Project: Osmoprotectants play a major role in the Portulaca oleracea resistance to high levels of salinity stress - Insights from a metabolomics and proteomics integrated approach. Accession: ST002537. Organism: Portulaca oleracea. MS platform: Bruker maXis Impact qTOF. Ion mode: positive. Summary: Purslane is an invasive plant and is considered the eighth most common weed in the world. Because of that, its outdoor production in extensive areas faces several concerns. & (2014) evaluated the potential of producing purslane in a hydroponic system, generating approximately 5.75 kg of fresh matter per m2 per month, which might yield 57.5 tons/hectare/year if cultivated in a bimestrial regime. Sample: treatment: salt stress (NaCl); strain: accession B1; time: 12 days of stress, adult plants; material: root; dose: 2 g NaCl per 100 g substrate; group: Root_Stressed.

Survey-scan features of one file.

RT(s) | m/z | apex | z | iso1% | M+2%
1190 | 306.1 | 9.6e2 | - | - | -
1191 | 371.3 | 2.4e3 | - | - | -
1192 | 397.3 | 1.1e3 | - | - | -
1193 | 307.2 | 2.1e3 | - | - | -
1193 | 327.1 | 1.3e3 | - | - | -
1194 | 301.1 | 1.6e3 | - | - | -
1194 | 486.3 | 8.2e2 | - | - | -
1194 | 371.3 | 2.3e3 | - | - | -
1194 | 310.9 | 1.5e3 | - | - | -
1194 | 722.5 | 9.4e2 | - | - | -
1195 | 406.3 | 9.3e2 | - | - | -
1196 | 780.6 | 8.4e2 | - | - | -
1197 | 752.0 | 9.1e2 | - | - | -
1197 | 1522.0 | 8.7e2 | - | - | -
1199 | 297.2 | 9.6e2 | - | - | -
1200 | 327.2 | 1.6e3 | - | - | -
1200 | 301.1 | 1.5e3 | - | - | -
1200 | 350.9 | 8.8e2 | - | - | -
1202 | 354.3 | 8.1e2 | - | - | -
